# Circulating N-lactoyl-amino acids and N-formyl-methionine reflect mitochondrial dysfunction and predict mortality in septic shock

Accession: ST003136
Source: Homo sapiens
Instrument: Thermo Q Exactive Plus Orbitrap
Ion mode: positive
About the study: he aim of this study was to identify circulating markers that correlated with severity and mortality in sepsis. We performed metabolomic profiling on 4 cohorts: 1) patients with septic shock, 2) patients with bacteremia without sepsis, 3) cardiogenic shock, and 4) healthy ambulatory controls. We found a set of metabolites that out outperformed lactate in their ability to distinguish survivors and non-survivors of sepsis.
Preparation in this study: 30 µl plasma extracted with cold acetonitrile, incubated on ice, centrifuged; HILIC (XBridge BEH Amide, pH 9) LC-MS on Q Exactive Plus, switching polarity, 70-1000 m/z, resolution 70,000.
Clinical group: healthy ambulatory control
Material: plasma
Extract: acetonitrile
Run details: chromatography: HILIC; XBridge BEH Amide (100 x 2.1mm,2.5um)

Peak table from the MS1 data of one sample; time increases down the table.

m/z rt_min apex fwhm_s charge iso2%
780.455 2.14 2.3e5 13 1 -
199.108 2.14 7.1e4 13 - -
256.263 2.14 6.9e4 35 - -
410.326 2.14 6.9e4 17 - -
578.415 2.14 5.4e4 10 - -
794.470 2.14 5.4e4 11 - -
71.072 2.14 4.8e4 24 - -
509.379 2.16 3.0e5 24 - -
104.071 2.16 1.9e5 13 - -
140.082 2.16 1.5e5 12 - -
551.389 2.16 1.1e5 29 - -
352.165 2.16 1.1e5 31 - -
552.403 2.16 1.1e5 28 - -
137.063 2.16 7.9e4 10 - -
199.180 2.16 7.8e4 85 - -
440.338 2.16 5.5e4 25 - -
439.301 2.16 5.4e4 25 - -
622.228 2.16 4.4e4 7 - -
95.085 2.16 3.8e4 11 - -
502.328 2.18 7.5e4 37 - -
317.149 2.18 5.4e4 41 - -
87.055 2.18 5.0e4 24 - -
194.103 2.18 3.7e4 12 - -
496.370 2.20 3.9e5 10 1 -
508.341 2.20 2.3e5 22 - -
164.074 2.20 2.3e5 7 - -
345.283 2.20 2.1e5 22 - -
153.059 2.20 1.8e5 16 - -
123.047 2.20 1.2e5 6 - -
496.710 2.20 1.1e5 10 - -
496.270 2.20 1.1e5 10 - -
104.104 2.20 1.0e5 26 - -
178.035 2.20 7.4e4 31 - -
600.281 2.20 5.9e4 66 - -
105.037 2.20 4.8e4 7 - -
172.072 2.20 4.7e4 19 - -
153.129 2.20 4.5e4 13 - -
71.072 2.20 4.1e4 11 - -
140.011 2.22 6.3e4 26 - -
536.407 2.22 6.2e4 22 - -
71.072 2.22 4.5e4 17 - -
328.248 2.24 4.7e5 23 - -
130.159 2.24 2.5e5 7 1 -
658.286 2.24 1.9e5 30 - -
524.404 2.24 1.3e5 18 - -
251.128 2.24 1.2e5 19 - -
524.329 2.24 1.1e5 24 - -
522.388 2.24 1.1e5 18 - -
520.392 2.24 1.0e5 24 - -
496.464 2.24 9.1e4 19 - -
194.092 2.24 7.2e4 11 - -
521.383 2.24 6.7e4 12 - -
243.134 2.24 6.2e4 24 - -
496.431 2.24 4.8e4 18 - -
110.183 2.24 4.5e4 18 - -
209.117 2.24 4.1e4 26 - -
126.066 2.24 4.1e4 11 - -
124.209 2.24 3.4e4 11 - -
136.039 2.26 8.5e5 4 - -
169.097 2.26 3.1e5 19 - -
438.297 2.26 2.1e5 25 - -
520.372 2.26 1.8e5 24 - -
496.410 2.26 1.1e5 22 - -
240.159 2.26 9.2e4 13 - -
416.316 2.26 6.5e4 29 - -
327.008 2.26 6.0e4 30 - -
492.308 2.26 5.9e4 25 - -
130.587 2.26 3.9e4 23 - -
154.063 2.28 2.1e5 16 - -
392.288 2.28 5.5e4 34 - -
344.270 2.28 4.7e4 13 - -
81.053 2.28 4.5e4 50 - -
603.396 2.28 4.1e4 13 - -
153.061 2.30 2.3e5 13 - -
92.037 2.30 8.3e4 49 - -
164.074 2.32 4.1e5 12 1 -
88.076 2.32 3.0e5 17 - -
130.159 2.32 2.6e5 7 - -
496.718 2.32 9.6e4 11 - -
528.309 2.32 7.9e4 20 - -
85.028 2.32 6.9e4 25 - -
532.338 2.32 6.9e4 20 - -
341.252 2.32 6.5e4 22 - -
615.244 2.32 5.1e4 26 - -
92.049 2.32 4.4e4 10 - -
97.076 2.32 4.0e4 14 - -
122.063 2.32 3.9e4 10 - -
166.062 2.32 3.5e4 11 - -
259.176 2.32 3.5e4 11 - -
162.055 2.32 3.5e4 24 - -
116.071 2.34 9.3e5 8 1 -
502.292 2.34 8.6e5 23 - -
154.050 2.34 8.5e5 12 1 -
526.292 2.34 8.0e5 22 1 -
578.392 2.34 7.9e5 10 1 -
114.091 2.34 5.1e5 62 - -
100.076 2.34 4.0e5 11 1 -
177.066 2.34 3.8e5 12 - -
558.295 2.34 2.9e5 12 1 -
124.083 2.34 2.1e5 26 - -
